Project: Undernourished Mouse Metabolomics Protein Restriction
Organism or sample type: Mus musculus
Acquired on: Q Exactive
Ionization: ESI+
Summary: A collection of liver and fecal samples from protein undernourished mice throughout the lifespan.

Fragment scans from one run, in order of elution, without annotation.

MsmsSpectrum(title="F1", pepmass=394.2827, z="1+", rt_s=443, masses=[55.055, 67.055, 69.071, 76.022, 79.055, 81.071, 83.087, 88.023, 91.055, 93.071, 95.087, 97.102, 105.002, 105.072, 107.087, 109.103, 119.087, 121.103, 122.029, 123.118, 135.119, 137.134, 147.119, 149.134, 161.134, 163.150, 191.182, 203.182, 217.198], heights=[10, 19, 34, 7, 12, 100, 7, 4, 7, 29, 57, 5, 6, 9, 30, 40, 7, 33, 45, 22, 19, 8, 7, 28, 6, 10, 6, 4, 4])

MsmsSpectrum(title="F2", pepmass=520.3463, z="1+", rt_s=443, masses=[60.082, 71.074, 86.098, 104.108, 125.001, 184.076, 502.338, 520.346], heights=[17, 6, 50, 100, 23, 92, 8, 36])

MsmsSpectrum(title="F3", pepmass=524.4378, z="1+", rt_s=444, masses=[55.055, 67.055, 69.071, 81.071, 93.071, 95.087, 105.071, 107.087, 108.013, 109.103, 121.103, 126.024, 137.098, 149.098, 149.135, 163.114, 165.093, 177.093, 189.129, 203.109, 205.125, 381.285, 399.294, 425.345, 443.360], heights=[5, 6, 8, 17, 7, 8, 7, 6, 5, 7, 5, 46, 7, 99, 4, 5, 100, 5, 8, 10, 19, 6, 18, 14, 8])

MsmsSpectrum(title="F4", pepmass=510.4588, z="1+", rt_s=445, masses=[55.055, 67.055, 69.071, 77.009, 81.071, 95.087, 98.986, 117.893, 149.098, 151.077, 165.094, 175.114, 189.130, 196.764, 203.146, 287.247, 339.295, 411.366, 429.379], heights=[9, 5, 11, 5, 9, 8, 6, 5, 87, 11, 25, 20, 100, 5, 16, 5, 13, 38, 13])

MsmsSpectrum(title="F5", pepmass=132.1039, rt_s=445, masses=[69.071, 86.098, 88.005, 89.003, 97.011, 98.008, 115.966], heights=[6, 100, 43, 23, 20, 12, 7])

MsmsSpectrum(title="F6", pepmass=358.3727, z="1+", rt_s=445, masses=[57.071, 61.949, 70.066, 71.087, 88.077, 102.093, 106.088, 136.910, 169.104, 287.887, 340.361, 358.372], heights=[8, 1, 10, 2, 16, 4, 9, 1, 1, 1, 6, 100])

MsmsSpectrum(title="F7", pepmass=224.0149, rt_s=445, masses=[56.943, 58.066, 60.082, 72.938, 79.055, 91.055, 93.071, 95.050, 97.970, 105.046, 113.965, 114.950, 119.051, 121.066, 131.976, 141.960, 155.977, 156.985, 159.971, 165.057, 177.959, 200.975], heights=[16, 21, 10, 14, 33, 25, 100, 7, 21, 5, 76, 6, 11, 34, 12, 42, 11, 5, 50, 52, 6, 12])

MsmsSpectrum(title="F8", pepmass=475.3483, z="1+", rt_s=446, masses=[55.055, 67.055, 69.071, 79.055, 81.071, 83.087, 93.071, 95.087, 105.072, 107.087, 109.103, 121.103, 133.103, 137.098, 149.098, 159.120, 163.114, 165.093, 177.093, 191.109, 199.113, 203.109, 205.124, 382.169, 421.314, 439.328, 457.337], heights=[14, 7, 7, 4, 16, 8, 8, 15, 7, 10, 17, 6, 8, 11, 11, 5, 5, 100, 5, 5, 4, 12, 14, 5, 4, 8, 7])

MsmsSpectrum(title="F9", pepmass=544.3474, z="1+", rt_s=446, masses=[60.082, 71.074, 86.098, 91.055, 104.108, 125.002, 184.076, 526.336, 544.347], heights=[16, 7, 52, 4, 100, 25, 98, 8, 30])

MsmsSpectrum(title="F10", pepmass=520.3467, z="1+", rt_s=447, masses=[60.082, 71.074, 86.098, 104.108, 125.001, 184.076, 502.334, 520.346], heights=[14, 6, 47, 100, 22, 88, 8, 37])

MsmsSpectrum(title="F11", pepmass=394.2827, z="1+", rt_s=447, masses=[55.055, 57.071, 67.055, 69.071, 76.023, 79.055, 81.071, 83.086, 91.056, 93.071, 95.087, 97.103, 105.002, 105.071, 107.087, 109.103, 111.118, 119.087, 121.103, 122.029, 123.118, 133.103, 135.119, 137.134, 147.119, 149.134, 163.150, 175.150, 177.166, 191.182], heights=[7, 6, 17, 26, 6, 12, 100, 9, 5, 27, 54, 6, 6, 10, 28, 36, 4, 6, 24, 46, 14, 9, 19, 5, 7, 27, 15, 5, 7, 5])

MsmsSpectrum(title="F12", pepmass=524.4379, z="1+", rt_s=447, masses=[69.071, 81.071, 93.071, 95.087, 109.103, 126.024, 137.098, 149.098, 165.093, 189.130, 205.125, 399.293, 425.344, 443.356], heights=[5, 12, 7, 5, 4, 20, 6, 100, 62, 5, 9, 5, 16, 11])

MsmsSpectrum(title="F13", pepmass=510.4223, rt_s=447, masses=[69.071, 81.071, 83.087, 95.087, 97.103, 109.102, 123.118, 149.098, 151.077, 165.093, 175.113, 177.093, 189.130, 191.109, 205.125, 339.293, 378.186, 379.196, 393.212, 411.367, 429.340, 437.201, 452.224], heights=[7, 6, 4, 7, 4, 6, 6, 31, 100, 18, 6, 7, 40, 28, 14, 6, 5, 12, 11, 12, 20, 5, 14])

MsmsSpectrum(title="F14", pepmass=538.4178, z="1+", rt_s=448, masses=[67.055, 81.071, 93.071, 95.087, 107.087, 109.103, 123.118, 137.098, 149.098, 165.093, 170.959, 191.109, 203.109, 205.125, 229.998, 264.178, 439.325, 457.337], heights=[10, 13, 7, 15, 10, 10, 10, 5, 10, 100, 7, 9, 10, 21, 6, 7, 21, 52])

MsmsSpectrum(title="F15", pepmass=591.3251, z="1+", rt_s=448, masses=[120.082, 124.077, 180.104, 214.149, 273.163, 299.142, 301.158, 303.174, 466.237, 467.243], heights=[4, 6, 44, 5, 14, 10, 100, 32, 14, 11])

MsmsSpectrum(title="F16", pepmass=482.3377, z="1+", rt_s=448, masses=[55.055, 57.071, 67.055, 69.071, 71.086, 81.071, 82.870, 83.086, 85.102, 95.087, 97.102, 109.103, 111.082, 111.118, 122.002, 126.025, 149.098, 150.101, 151.077, 187.111, 211.209, 229.218, 285.246, 303.257, 429.341], heights=[7, 44, 12, 17, 35, 31, 5, 8, 13, 32, 9, 14, 6, 8, 6, 5, 54, 15, 9, 6, 27, 7, 100, 30, 8])

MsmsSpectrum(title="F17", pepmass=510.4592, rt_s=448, masses=[67.055, 69.071, 81.071, 95.087, 105.071, 109.103, 128.111, 149.098, 151.077, 165.093, 175.114, 175.797, 177.093, 189.130, 191.109, 205.125, 249.856, 292.682, 339.293, 393.211, 407.231, 411.367, 429.028, 429.287, 429.341, 444.175, 451.215, 452.226], heights=[7, 4, 10, 10, 4, 4, 4, 54, 100, 18, 5, 4, 5, 42, 25, 13, 5, 6, 5, 9, 5, 16, 5, 5, 20, 4, 8, 10])

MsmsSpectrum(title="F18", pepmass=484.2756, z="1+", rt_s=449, masses=[57.034, 57.071, 60.045, 67.055, 69.071, 71.086, 81.071, 83.087, 85.102, 88.040, 89.061, 95.087, 97.103, 98.985, 106.051, 109.103, 123.082, 123.118, 126.024, 151.077, 155.012, 168.869, 170.938, 173.022, 191.109, 299.262, 359.265, 379.228, 465.204], heights=[11, 24, 9, 6, 19, 26, 22, 13, 7, 58, 7, 22, 9, 18, 22, 16, 7, 13, 25, 74, 26, 6, 6, 9, 20, 100, 10, 23, 7])

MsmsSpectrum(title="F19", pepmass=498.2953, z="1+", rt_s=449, masses=[67.055, 69.071, 81.071, 83.086, 93.071, 95.086, 108.013, 126.024, 137.061, 151.077, 163.077, 165.093, 177.093, 191.109, 373.277, 498.289], heights=[4, 6, 8, 6, 5, 5, 8, 100, 29, 13, 6, 43, 19, 11, 9, 5])

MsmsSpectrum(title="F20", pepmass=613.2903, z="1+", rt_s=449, masses=[67.055, 81.071, 91.055, 93.071, 95.087, 105.071, 107.087, 109.103, 119.087, 121.102, 126.024, 131.087, 133.103, 143.087, 145.103, 147.119, 157.103, 159.118, 171.119, 183.119, 185.135, 197.134, 199.152, 208.067, 209.135, 211.151, 213.167, 227.147, 227.182, 310.896, 319.246, 337.256, 462.273, 480.284, 498.295, 516.305], heights=[4, 10, 5, 7, 8, 5, 8, 4, 8, 5, 62, 7, 12, 5, 9, 6, 10, 8, 7, 6, 8, 5, 13, 12, 15, 8, 14, 13, 6, 4, 17, 31, 100, 51, 34, 14])

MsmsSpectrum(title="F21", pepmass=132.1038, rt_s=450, masses=[69.071, 86.097, 88.005, 89.003, 97.011, 98.008, 115.965, 117.961], heights=[6, 100, 57, 31, 22, 16, 10, 5])

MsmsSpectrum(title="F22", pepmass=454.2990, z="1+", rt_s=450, masses=[57.034, 57.071, 67.055, 69.071, 71.086, 81.071, 83.087, 85.102, 95.087, 109.102, 313.277], heights=[10, 30, 6, 8, 20, 9, 6, 9, 10, 6, 100])

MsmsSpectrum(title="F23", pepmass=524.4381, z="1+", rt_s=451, masses=[55.055, 67.055, 69.071, 81.071, 83.086, 95.087, 109.103, 123.118, 126.024, 137.134, 149.098, 165.093, 191.109, 205.125, 425.346, 443.358], heights=[6, 6, 16, 16, 5, 16, 9, 5, 5, 4, 21, 100, 4, 15, 48, 43])

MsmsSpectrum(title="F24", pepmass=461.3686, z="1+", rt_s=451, masses=[55.055, 67.055, 69.071, 81.071, 83.087, 93.071, 95.087, 97.103, 109.103, 123.119, 137.098, 149.098, 165.093, 177.094, 191.109, 203.109, 205.124, 425.346, 443.359], heights=[8, 8, 20, 21, 6, 4, 18, 4, 14, 8, 8, 14, 100, 5, 7, 7, 9, 12, 9])

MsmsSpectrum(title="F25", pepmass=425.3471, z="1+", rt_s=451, masses=[55.055, 67.055, 69.071, 81.071, 83.087, 93.071, 95.087, 109.103, 119.087, 123.118, 137.098, 137.135, 149.098, 165.093, 205.125, 425.346], heights=[6, 8, 15, 22, 7, 4, 19, 14, 5, 6, 5, 5, 14, 100, 8, 14])

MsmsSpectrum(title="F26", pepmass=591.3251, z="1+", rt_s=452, masses=[124.077, 180.104, 273.163, 299.143, 301.158, 303.174, 466.240, 467.243], heights=[11, 53, 11, 11, 100, 24, 13, 9])

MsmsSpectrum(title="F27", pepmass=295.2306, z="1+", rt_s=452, masses=[55.055, 57.071, 67.055, 69.071, 71.086, 79.055, 81.034, 81.071, 83.050, 83.086, 91.055, 93.071, 95.050, 95.087, 97.066, 99.082, 105.071, 107.051, 107.087, 109.103, 117.071, 121.103, 133.102, 135.118, 147.118, 149.135, 151.114, 161.134, 162.101, 163.114, 179.145, 221.121, 222.123, 241.198, 277.219, 295.231], heights=[24, 15, 40, 13, 66, 40, 13, 45, 14, 12, 29, 49, 10, 37, 9, 47, 17, 10, 26, 7, 8, 29, 8, 33, 12, 11, 20, 23, 10, 9, 100, 8, 13, 8, 86, 7])

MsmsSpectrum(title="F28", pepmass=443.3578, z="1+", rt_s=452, masses=[55.055, 67.055, 69.071, 81.071, 83.087, 93.071, 95.087, 109.103, 119.087, 123.118, 137.098, 137.134, 149.098, 165.093, 177.093, 191.109, 203.109, 205.125, 425.346], heights=[7, 9, 19, 24, 4, 7, 23, 11, 4, 5, 9, 5, 20, 100, 4, 5, 5, 9, 10])

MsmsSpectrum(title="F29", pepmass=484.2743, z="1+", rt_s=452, masses=[55.055, 57.035, 57.071, 60.045, 67.055, 69.071, 70.030, 71.086, 81.071, 83.087, 85.102, 88.040, 95.087, 97.103, 98.985, 106.051, 109.103, 111.118, 123.118, 126.023, 151.077, 155.013, 173.023, 191.109, 299.262, 312.258, 379.228], heights=[6, 8, 29, 11, 7, 17, 4, 22, 16, 5, 10, 64, 20, 5, 29, 29, 8, 6, 7, 13, 27, 29, 5, 5, 100, 9, 26])

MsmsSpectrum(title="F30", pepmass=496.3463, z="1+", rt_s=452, masses=[60.082, 86.097, 125.001, 165.093, 184.076], heights=[6, 32, 18, 6, 100])
